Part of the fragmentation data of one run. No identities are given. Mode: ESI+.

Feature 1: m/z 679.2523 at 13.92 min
(137.053 6), (173.082 6), (277.139 5), (337.104 40), (338.109 19), (365.135 100), (366.142 31), (367.140 11), (369.181 7), (393.186 6), (412.087 5), (551.330 11), (607.411 11), (617.502 5), (663.439 5), (675.489 5), (676.483 7), (677.467 17)

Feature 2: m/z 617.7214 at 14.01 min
(124.091 12), (133.085 17), (144.077 17), (166.086 13), (177.112 17), (232.134 21), (333.188 18), (337.112 18), (353.048 14), (365.146 16), (377.212 28), (503.304 12), (614.347 15), (615.345 12), (615.396 12), (615.477 38), (615.580 100), (617.723 83)

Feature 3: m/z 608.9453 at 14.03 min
(115.113 53), (168.115 20), (173.154 100), (175.129 22), (185.134 32), (231.193 53), (233.181 41), (239.090 25), (255.154 24), (293.131 22), (337.102 29), (387.186 24), (489.326 25), (561.401 21), (588.030 26), (605.424 21), (606.379 28), (606.419 30)

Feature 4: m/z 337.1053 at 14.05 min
(135.075 6), (147.007 5), (171.091 4), (178.966 6), (179.075 4), (180.106 5), (200.035 6), (269.995 4), (275.129 6), (277.038 4), (279.112 8), (292.166 4), (311.208 4), (335.140 9), (335.170 10), (335.207 11), (335.331 5), (337.104 100)

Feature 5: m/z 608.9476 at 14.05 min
(115.111 34), (117.091 26), (137.068 16), (173.150 100), (174.156 40), (175.131 15), (214.155 16), (231.195 29), (232.201 38), (233.176 20), (295.153 17), (311.214 21), (369.262 34), (489.323 30), (490.327 20), (606.384 18), (606.884 17), (607.414 23)

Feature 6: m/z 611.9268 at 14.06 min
(115.111 2), (133.079 2), (149.062 2), (173.153 9), (174.159 3), (177.112 2), (179.100 2), (188.102 2), (210.113 2), (231.192 2), (338.111 2), (365.133 2), (387.271 2), (429.271 2), (485.338 2), (489.337 2), (609.452 2), (611.924 100)

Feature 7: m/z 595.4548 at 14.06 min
(109.068 1), (131.012 1), (193.089 1), (209.073 2), (255.160 5), (310.307 2), (313.199 10), (331.213 1), (337.103 1), (365.142 2), (493.554 1), (537.198 1), (547.277 1), (574.332 1), (592.441 1), (593.405 1), (593.459 1), (595.453 100)

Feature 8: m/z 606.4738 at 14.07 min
(115.107 26), (117.089 21), (173.151 100), (175.136 13), (231.196 36), (233.172 17), (289.235 13), (337.098 11), (369.263 15), (371.237 11), (389.251 12), (489.339 17), (490.348 13), (603.042 24), (603.365 18), (603.469 13), (604.439 11), (604.476 12)

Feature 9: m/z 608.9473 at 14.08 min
(115.112 29), (117.091 28), (173.155 100), (175.130 25), (185.135 13), (231.196 32), (233.177 20), (289.242 15), (311.220 16), (365.136 13), (371.246 9), (387.272 10), (429.281 13), (485.350 11), (487.323 10), (489.326 15), (503.352 12), (606.410 9)

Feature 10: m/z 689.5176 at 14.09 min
(109.138 1), (135.115 1), (157.123 1), (251.033 1), (313.170 1), (361.234 1), (365.026 1), (475.337 1), (487.324 1), (489.334 1), (632.724 1), (646.740 1), (647.067 1), (685.443 1), (686.436 3), (686.537 2), (687.502 4), (689.517 100)

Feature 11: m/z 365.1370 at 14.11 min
(97.066 6), (131.008 6), (143.999 6), (158.960 6), (163.075 6), (165.090 7), (182.963 6), (193.133 10), (203.090 6), (205.122 6), (221.111 6), (234.109 6), (237.114 8), (243.100 10), (307.151 7), (325.226 6), (363.240 6), (365.141 100)

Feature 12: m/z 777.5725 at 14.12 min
(133.087 1), (774.621 1), (775.557 1), (777.570 100)

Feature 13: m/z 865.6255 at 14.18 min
(862.673 1), (863.611 1), (865.620 100)

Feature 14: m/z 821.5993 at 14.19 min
(226.952 1), (817.625 1), (821.592 100)

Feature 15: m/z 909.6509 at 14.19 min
(133.085 1), (177.111 1), (226.952 1), (905.693 1), (909.647 100)

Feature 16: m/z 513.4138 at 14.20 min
(510.345 13), (510.846 18), (511.347 5), (511.845 1), (513.410 100)

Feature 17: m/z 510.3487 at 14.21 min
(133.085 1), (177.111 1), (283.176 1), (373.270 1), (377.222 1), (481.257 1), (510.343 100)

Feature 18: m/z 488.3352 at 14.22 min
(133.082 1), (158.963 4), (177.108 1), (216.920 3), (218.915 1), (226.948 3), (377.200 1), (481.246 1), (485.343 1), (485.382 1), (486.359 1), (488.328 100)

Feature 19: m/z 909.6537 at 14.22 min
(133.087 1), (158.963 1), (226.951 3), (294.941 1), (362.926 2), (420.880 1), (430.913 2), (498.910 1), (905.682 1), (909.649 100)

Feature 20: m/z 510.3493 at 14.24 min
(510.343 100), (510.845 51)

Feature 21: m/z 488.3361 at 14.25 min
(135.101 1), (148.083 1), (158.965 3), (188.104 1), (216.921 1), (217.106 1), (218.914 2), (226.948 3), (227.956 1), (234.926 1), (278.069 1), (279.169 1), (331.182 1), (463.918 1), (481.238 1), (486.389 1), (488.331 100)

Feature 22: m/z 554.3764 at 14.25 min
(216.922 1), (226.950 2), (529.322 1), (529.666 1), (529.995 1), (552.673 1), (554.369 100)

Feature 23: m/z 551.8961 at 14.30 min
(133.086 100), (134.090 11), (144.074 13), (166.089 13), (175.096 16), (177.112 63), (188.102 14), (221.137 27), (254.143 7), (283.172 19), (327.199 7), (333.192 17), (377.214 25), (421.241 17), (481.261 10), (525.288 12), (526.285 9), (543.380 8)

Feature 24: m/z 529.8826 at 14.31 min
(133.086 100), (140.068 11), (144.076 13), (166.094 19), (177.114 47), (178.116 13), (210.115 13), (221.139 35), (283.175 25), (289.165 13), (333.188 17), (419.219 10), (421.243 18), (465.269 10), (471.238 11), (471.335 10), (481.260 19), (525.286 42)

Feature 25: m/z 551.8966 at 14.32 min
(133.084 100), (144.079 41), (166.088 16), (177.113 66), (188.100 13), (210.117 21), (221.139 59), (239.150 23), (283.173 36), (331.169 17), (333.182 23), (377.216 29), (421.244 24), (431.281 23), (481.257 16), (525.293 35), (526.286 13), (550.315 15)

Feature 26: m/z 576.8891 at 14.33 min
(133.086 4), (144.078 4), (166.089 4), (177.112 4), (188.102 3), (210.113 2), (283.176 3), (331.179 2), (333.192 3), (377.215 2), (385.361 2), (421.242 3), (459.310 2), (525.285 2), (569.304 2), (573.691 2), (574.023 2), (576.885 100)

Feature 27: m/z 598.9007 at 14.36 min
(133.086 8), (144.076 7), (166.088 4), (177.110 9), (188.105 3), (210.117 2), (221.139 4), (283.178 2), (333.187 2), (375.195 3), (377.228 3), (421.244 4), (463.261 2), (485.340 2), (507.280 4), (595.891 2), (596.706 3), (598.900 100)

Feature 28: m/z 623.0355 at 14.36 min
(331.952 18), (351.957 7), (373.961 8), (393.970 25), (413.979 11), (415.973 11), (455.987 22), (457.979 8), (475.993 22), (477.989 35), (479.003 9), (540.004 91), (541.005 7), (558.016 28), (620.412 45), (620.911 47), (621.411 17), (623.028 100)

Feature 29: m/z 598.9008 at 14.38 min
(133.085 15), (144.078 6), (177.112 11), (221.135 5), (278.074 3), (309.190 4), (331.176 4), (377.207 3), (421.242 5), (463.248 4), (527.391 3), (530.043 3), (562.701 3), (581.724 3), (595.387 7), (595.888 11), (596.389 6), (598.903 100)

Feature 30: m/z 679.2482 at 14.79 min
(105.028 6), (143.073 6), (243.093 6), (259.053 8), (286.056 5), (305.122 7), (325.130 6), (337.103 43), (338.102 6), (365.137 100), (366.142 13), (422.799 5), (504.389 6), (504.444 7), (511.767 5), (515.908 6), (599.857 7), (644.836 6)

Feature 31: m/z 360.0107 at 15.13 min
(105.034 42), (124.001 8), (131.934 7), (149.063 20), (156.107 7), (163.076 100), (164.082 19), (217.014 6), (231.080 7), (262.827 7), (279.973 6), (280.001 7), (288.992 8), (311.328 7), (313.946 10), (336.382 9), (337.885 10), (339.942 7)

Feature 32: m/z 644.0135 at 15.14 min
(135.117 6), (228.079 5), (240.899 7), (285.064 7), (337.113 7), (359.787 6), (363.025 6), (475.203 5), (516.724 8), (521.920 5), (550.675 6), (556.792 5), (582.037 5), (595.738 7), (602.022 17), (622.016 7), (623.038 6), (644.012 100)

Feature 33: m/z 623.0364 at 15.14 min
(289.941 10), (290.928 5), (291.940 6), (329.956 6), (331.954 11), (351.962 8), (393.973 16), (413.977 12), (415.972 12), (455.986 16), (457.984 7), (475.993 24), (477.991 34), (478.982 5), (540.006 83), (541.010 11), (558.018 25), (623.032 100)

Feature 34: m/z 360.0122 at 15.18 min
(105.032 8), (123.113 6), (149.062 13), (163.075 100), (163.108 6), (164.079 21), (208.886 5), (248.861 5), (249.851 5), (296.987 6), (307.904 5), (308.990 6), (311.985 5), (321.017 6), (336.196 5), (338.812 6), (341.863 5), (343.229 5)

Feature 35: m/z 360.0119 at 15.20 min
(105.035 55), (106.034 11), (118.982 6), (149.057 15), (159.115 5), (163.074 100), (164.079 19), (230.914 4), (260.976 5), (267.833 6), (286.110 5), (288.985 5), (298.888 6), (309.382 6), (331.269 5), (339.127 5), (341.882 5), (357.282 5)

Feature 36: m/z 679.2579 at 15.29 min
(102.093 9), (143.055 7), (157.016 6), (265.026 7), (293.919 7), (337.107 28), (338.110 8), (343.913 6), (365.136 100), (366.140 12), (476.805 6), (493.728 7), (498.765 6), (510.998 7), (540.018 8), (587.411 9), (596.036 6), (622.017 7)

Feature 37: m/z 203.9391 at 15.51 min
(97.938 6), (105.037 7), (134.970 7), (144.985 7), (149.905 20), (150.956 6), (160.994 7), (166.945 10), (167.918 20), (168.919 5), (177.910 16), (179.068 9), (185.925 22), (186.933 8), (201.948 10), (203.936 100)

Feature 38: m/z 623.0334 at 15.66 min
(287.949 4), (289.942 5), (331.954 10), (333.949 4), (351.961 6), (353.952 3), (393.971 19), (413.978 12), (415.971 11), (455.988 16), (457.984 6), (475.994 15), (477.989 26), (540.007 70), (541.008 9), (558.017 25), (623.030 100)

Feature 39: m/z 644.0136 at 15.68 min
(105.035 6), (149.061 9), (228.973 5), (283.033 6), (420.956 5), (496.849 6), (525.216 6), (525.848 6), (535.608 6), (536.861 5), (540.188 7), (563.885 6), (567.660 7), (583.015 7), (588.698 5), (601.786 7), (602.016 18), (644.011 100)

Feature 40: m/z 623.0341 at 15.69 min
(269.937 4), (287.946 4), (289.943 5), (291.938 4), (331.954 10), (351.960 6), (353.955 5), (393.970 20), (413.977 13), (415.975 9), (455.986 16), (475.995 20), (477.989 33), (478.984 5), (540.006 76), (541.009 10), (558.017 25), (623.030 100)

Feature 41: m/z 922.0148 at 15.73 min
(302.130 6), (325.866 7), (376.904 6), (438.471 7), (512.805 6), (538.049 6), (622.033 20), (713.976 7), (732.801 7), (734.817 6), (749.948 6), (771.760 6), (796.740 6), (922.003 100)

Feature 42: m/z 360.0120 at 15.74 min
(105.033 29), (139.110 4), (141.958 5), (142.008 4), (149.059 8), (150.060 6), (163.076 100), (164.080 8), (300.880 4), (307.984 5), (325.866 4), (331.206 4)

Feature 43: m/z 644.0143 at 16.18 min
(149.060 8), (154.099 9), (298.830 5), (329.167 5), (453.361 9), (457.992 5), (487.799 6), (488.845 7), (490.731 5), (496.730 6), (513.253 6), (518.003 5), (523.671 6), (602.011 20), (602.042 17), (604.048 6), (644.012 100)

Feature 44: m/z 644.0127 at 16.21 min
(140.069 7), (149.053 6), (309.870 6), (337.269 7), (382.840 8), (452.942 8), (486.868 6), (493.993 6), (530.751 6), (545.681 6), (578.954 7), (582.881 6), (595.915 7), (602.022 11), (622.037 7), (639.959 6), (640.071 6), (644.008 100)

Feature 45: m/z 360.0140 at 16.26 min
(101.059 5), (105.032 45), (161.105 5), (163.023 4), (163.076 100), (164.080 10), (192.004 5), (260.081 4), (270.984 4), (281.035 4), (285.991 4), (297.989 5), (319.928 4)

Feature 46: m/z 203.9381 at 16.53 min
(118.963 6), (119.033 8), (126.968 7), (148.963 13), (149.907 12), (150.918 6), (167.919 18), (168.925 13), (171.025 9), (177.918 6), (182.919 6), (184.954 14), (185.929 20), (186.934 7), (187.105 7), (189.077 7), (194.180 6), (203.937 100)

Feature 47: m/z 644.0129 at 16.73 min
(326.937 6), (337.101 10), (367.069 6), (458.733 5), (506.988 5), (535.914 5), (560.840 5), (584.718 6), (602.020 7), (644.009 100)

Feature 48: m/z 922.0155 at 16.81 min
(165.065 5), (215.076 4), (315.891 5), (339.874 4), (535.043 4), (622.028 10), (622.088 5), (695.612 4), (704.729 4), (834.571 4), (922.007 100)

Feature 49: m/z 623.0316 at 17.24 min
(269.937 5), (289.941 5), (331.954 9), (351.962 7), (353.957 5), (393.972 22), (395.966 5), (413.975 13), (415.976 13), (455.991 15), (457.983 5), (475.995 19), (477.990 34), (478.992 5), (540.006 86), (541.009 11), (558.018 29), (623.034 100)

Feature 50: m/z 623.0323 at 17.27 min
(269.938 5), (289.944 7), (331.954 14), (351.960 10), (353.957 6), (373.963 6), (393.970 20), (395.970 5), (413.977 15), (415.974 14), (455.988 18), (457.985 8), (475.995 26), (477.991 39), (540.011 89), (541.009 11), (558.020 32), (623.038 100)

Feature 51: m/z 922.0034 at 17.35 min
(164.924 6), (242.925 5), (277.146 5), (281.885 7), (319.840 6), (589.470 6), (602.023 6), (622.040 11), (625.633 5), (724.721 6), (801.741 5), (922.010 100)

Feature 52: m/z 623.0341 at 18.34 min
(269.938 5), (289.942 8), (290.930 5), (291.939 5), (331.953 12), (351.960 8), (353.955 4), (393.971 22), (413.977 13), (415.975 17), (455.988 20), (457.983 6), (475.993 23), (477.989 36), (540.008 81), (541.008 11), (558.015 34), (623.031 100)

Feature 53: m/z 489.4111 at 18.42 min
(161.059 4), (193.088 5), (232.156 6), (271.200 5), (327.042 5), (347.065 4), (357.802 4), (444.351 100), (445.205 5), (445.354 30), (446.351 10), (489.406 28)

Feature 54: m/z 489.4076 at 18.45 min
(104.124 8), (124.116 5), (149.062 7), (161.014 6), (165.087 10), (193.128 6), (221.090 5), (229.141 5), (233.074 7), (279.115 5), (359.311 5), (426.331 11), (429.367 6), (444.350 100), (445.343 16), (446.349 26), (447.342 5), (489.411 39)

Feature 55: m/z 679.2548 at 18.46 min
(177.092 8), (196.008 8), (218.952 8), (219.017 7), (337.105 53), (338.101 7), (339.149 8), (349.123 8), (365.133 100), (366.138 15), (402.049 7), (429.044 8), (431.059 7), (441.988 9), (518.214 7), (577.238 7), (588.828 8), (677.315 7)

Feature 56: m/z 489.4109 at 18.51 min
(165.041 7), (178.060 8), (184.098 7), (194.070 8), (196.861 7), (198.044 7), (262.137 8), (281.026 6), (290.885 6), (310.156 6), (313.150 8), (326.136 7), (334.941 6), (398.295 7), (444.347 100), (445.346 26), (446.344 18), (489.405 52)

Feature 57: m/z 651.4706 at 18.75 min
(124.083 8), (133.087 13), (144.081 6), (177.116 10), (184.074 33), (221.141 9), (321.131 6), (337.107 100), (338.107 22), (365.140 9), (383.201 5), (649.373 6)

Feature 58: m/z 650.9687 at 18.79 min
(124.080 5), (133.086 7), (137.056 5), (146.094 5), (177.110 13), (177.131 4), (184.070 12), (195.124 7), (309.162 5), (333.192 5), (337.050 5), (337.104 100), (337.240 6), (338.106 19), (339.111 8), (365.148 5), (421.245 4), (599.973 6)

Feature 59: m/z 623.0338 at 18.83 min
(287.947 6), (289.944 10), (290.925 6), (291.936 6), (331.954 15), (351.958 9), (353.955 7), (393.968 17), (413.977 15), (415.970 17), (455.986 19), (457.986 5), (475.995 20), (477.991 33), (540.005 99), (541.005 12), (558.014 37), (623.032 100)

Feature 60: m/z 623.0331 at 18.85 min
(287.948 6), (289.942 6), (290.928 7), (331.952 12), (351.962 8), (353.955 7), (373.970 5), (393.969 23), (413.976 14), (415.969 13), (455.986 20), (457.981 8), (475.995 20), (477.987 38), (540.006 95), (541.007 10), (558.015 30), (623.032 100)

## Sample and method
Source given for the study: Colostethus panamansis
Acquired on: maXis
Setting: dorsal skin
Medium: R2A broth
Extract: ethyl acetate
Data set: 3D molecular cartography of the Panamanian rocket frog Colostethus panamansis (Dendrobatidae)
